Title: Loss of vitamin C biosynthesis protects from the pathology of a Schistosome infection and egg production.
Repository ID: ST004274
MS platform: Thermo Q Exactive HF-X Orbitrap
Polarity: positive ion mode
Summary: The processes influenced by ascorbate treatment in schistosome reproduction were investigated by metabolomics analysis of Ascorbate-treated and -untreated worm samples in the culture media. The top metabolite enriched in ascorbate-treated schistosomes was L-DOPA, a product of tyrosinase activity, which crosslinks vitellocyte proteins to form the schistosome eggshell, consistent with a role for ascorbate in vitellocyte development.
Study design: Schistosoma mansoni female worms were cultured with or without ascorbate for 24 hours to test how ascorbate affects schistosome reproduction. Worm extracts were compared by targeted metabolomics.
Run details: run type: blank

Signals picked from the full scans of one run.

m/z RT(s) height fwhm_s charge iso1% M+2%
159.112 340 2.0e5 14 - - -
445.118 341 7.4e5 23 1 39 -
239.087 341 6.2e5 8 - - -
74.060 341 5.6e5 5 - - -
734.276 341 4.9e5 7 - - -
503.199 341 4.7e5 9 - - -
754.259 341 3.5e5 8 - - -
149.023 341 3.3e5 21 - - -
236.083 341 2.5e5 10 - - -
77.814 341 1.9e5 14 - - -
127.086 341 1.6e5 18 - - -
237.090 344 6.5e5 9 - - -
429.087 344 3.3e5 11 - - -
355.069 344 2.5e5 11 - - -
102.091 344 2.4e5 17 - - -
300.472 344 2.3e5 9 - - -
482.190 344 2.3e5 7 - - -
130.049 345 7.3e5 6 - - -
953.400 345 6.9e5 7 - - -
221.095 345 6.3e5 13 - - -
152.037 345 4.5e5 9 - - -
710.272 345 4.1e5 9 - - -
242.187 345 3.8e5 10 - - -
300.469 345 3.3e5 12 - - -
113.107 345 3.0e5 16 - - -
77.826 345 2.9e5 11 - - -
119.299 345 2.9e5 10 - - -
472.174 345 2.8e5 14 - - -
342.168 345 2.7e5 8 - - -
99.092 345 2.4e5 17 - - -
77.871 345 2.2e5 14 - - -
81.045 345 1.9e5 18 - - -
230.113 346 8.6e5 5 - - -
360.179 346 7.4e5 11 - - -
247.166 346 4.5e5 5 - - -
162.112 346 4.1e5 8 - - -
97.076 346 3.8e5 3 - - -
84.044 346 3.5e5 21 - - -
77.882 346 3.1e5 14 - - -
189.073 346 2.8e5 13 - - -
170.092 346 2.3e5 10 - - -
72.081 347 7.5e5 9 - - -
402.178 347 1.8e5 30 - - -
95.085 348 9.2e4 10 - - -
271.143 349 1.7e5 6 - - -
151.061 349 1.3e5 9 - - -
146.081 349 8.9e4 9 - - -
124.039 349 7.9e4 33 - - -
144.081 349 7.5e4 6 - - -
152.056 350 3.2e5 8 - - -
194.084 350 2.7e5 7 - - -
243.052 350 2.4e5 3 - - -
270.147 350 2.3e5 8 - - -
168.068 350 2.1e5 3 - - -
146.060 350 1.8e5 10 - - -
213.094 350 1.7e5 7 - - -
120.065 350 1.5e5 20 - - -
383.216 350 1.5e5 9 - - -
147.112 350 1.4e5 10 - - -
208.169 350 1.2e5 18 - - -
315.017 350 8.0e4 6 - - -
193.133 350 6.3e4 22 - - -
82.065 350 6.3e4 12 - - -
170.117 350 5.7e4 23 - - -
194.102 350 4.1e4 7 - - -
715.063 351 2.1e5 7 - - -
187.126 351 1.9e5 10 - - -
76.039 351 1.5e5 35 - - -
144.065 351 1.1e5 8 - - -
159.076 351 5.7e4 10 - - -
118.110 353 1.7e5 8 - - -
709.070 353 1.6e5 9 - - -
717.059 353 1.3e5 8 - - -
70.066 353 1.3e5 5 - - -
212.100 354 7.3e5 10 - - -
212.151 354 3.7e5 7 - - -
112.895 354 3.4e5 12 - - -
713.064 354 3.3e5 12 - - -
711.066 354 2.8e5 7 - - -
80.948 354 2.7e5 12 - - -
243.108 354 2.4e5 9 - - -
120.080 354 2.4e5 15 - - -
212.105 354 1.7e5 7 - - -
215.094 354 1.2e5 9 - - -
114.892 354 1.1e5 10 - - -
207.017 354 9.6e4 9 - - -
112.075 354 7.5e4 20 - - -
414.320 354 7.2e4 5 - - -
202.082 354 7.0e4 12 - - -
146.980 354 4.6e4 15 - - -
77.848 354 4.4e4 9 - - -
162.148 355 1.4e5 5 - - -
172.116 355 1.2e5 28 - - -
310.200 355 8.7e4 18 - - -
101.071 355 8.3e4 45 - - -
126.102 355 5.8e4 21 - - -
211.136 355 5.4e4 9 - - -
77.871 355 5.4e4 18 - - -
96.922 356 2.7e5 10 - - -
98.919 356 7.0e4 10 - - -
166.053 357 4.6e5 8 - - -
327.158 357 4.1e5 13 1 16 -
212.090 357 3.7e5 3 - - -
165.054 357 2.1e5 8 - - -
355.171 357 1.6e5 8 - - -
82.945 357 1.2e5 20 - - -
215.102 357 1.0e5 22 - - -
116.060 357 1.0e5 17 - - -
137.046 357 8.0e4 10 - - -
292.035 357 5.2e4 27 - - -
158.081 357 4.5e4 17 - - -
128.070 358 3.1e5 22 - - -
81.070 358 4.3e4 7 - - -
129.065 360 9.3e4 17 - - -
173.092 360 6.3e4 25 - - -
74.060 360 5.0e4 15 - - -
212.101 361 3.3e5 6 - - -
204.134 361 2.9e5 12 - - -
112.099 361 1.2e5 15 - - -
304.298 361 1.0e5 17 - - -
165.113 361 8.2e4 12 - - -
137.065 361 4.0e4 12 - - -
116.093 362 7.1e5 5 - - -
125.071 362 3.5e5 24 - - -
116.078 362 2.8e5 5 - - -
116.065 362 1.7e5 12 - - -
195.087 362 1.3e5 30 - - -
187.126 362 1.3e5 25 - - -
346.330 362 1.2e5 29 - - -
385.152 363 1.3e5 9 - - -
131.081 363 1.1e5 18 - - -
98.060 363 7.9e4 36 - - -
145.097 363 7.7e4 45 - - -
112.087 364 9.2e5 16 - - -
165.054 364 3.4e5 7 - - -
123.044 364 3.0e5 8 - - -
116.076 364 2.9e5 5 - - -
169.133 364 1.5e5 16 - - -
226.180 364 1.2e5 7 - - -
375.097 364 1.0e5 8 - - -
262.201 364 1.0e5 10 - - -
116.400 364 9.9e4 22 - - -
458.346 364 9.8e4 21 - - -
115.742 364 9.4e4 8 - - -
160.042 364 8.8e4 16 - - -
231.133 364 8.5e4 6 - - -
450.288 364 8.4e4 14 - - -
147.044 364 7.4e4 22 - - -
370.295 364 6.0e4 9 - - -
207.124 364 4.7e4 8 - - -
116.047 365 8.6e5 6 - - -
127.123 365 6.6e5 5 - - -
124.087 365 6.3e5 15 - - -
116.093 365 4.7e5 9 - - -
104.107 365 3.8e5 5 - - -
230.139 365 3.4e5 15 - - -
186.123 365 3.2e5 15 - - -
194.117 365 2.7e5 16 - - -
309.125 365 2.5e5 10 - - -
202.179 365 2.2e5 13 - - -
116.062 365 2.1e5 7 - - -
252.143 365 1.9e5 10 - - -
109.076 365 1.9e5 6 - - -
125.107 365 1.8e5 5 - - -
116.080 365 1.6e5 7 - - -
117.067 365 1.6e5 8 - - -
332.330 365 1.5e5 6 - - -
246.206 365 1.5e5 15 - - -
778.516 365 1.5e5 5 - - -
502.372 365 1.5e5 9 - - -
546.398 365 1.3e5 9 - - -
236.148 365 1.3e5 8 - - -
414.320 365 1.1e5 8 - - -
119.049 365 9.9e4 9 - - -
590.425 365 9.7e4 10 - - -
422.257 365 7.6e4 16 - - -
136.087 365 5.9e4 16 - - -
117.109 365 5.5e4 5 - - -
391.071 365 5.5e4 12 - - -
187.107 365 4.9e4 6 - - -
344.227 365 4.5e4 8 - - -
248.169 365 4.3e4 6 - - -
176.008 365 4.1e4 12 - - -
136.075 366 4.3e5 18 - - -
115.086 366 1.8e5 25 - - -
130.086 366 1.3e5 25 - - -
373.097 366 7.5e4 32 - - -
167.110 366 5.2e4 10 - - -
99.091 366 4.6e4 6 - - -
161.092 366 3.7e4 13 - - -
206.066 369 5.9e4 12 - - -
98.071 370 7.4e4 8 - - -
170.096 371 7.3e4 28 - - -
138.054 371 5.4e4 7 - - -
446.118 372 1.9e5 23 - - -
295.102 372 1.2e5 15 - - -
419.314 372 1.1e5 24 - - -
369.121 372 8.9e4 25 - - -
698.253 372 6.0e4 24 - - -
142.086 372 4.6e4 17 - - -
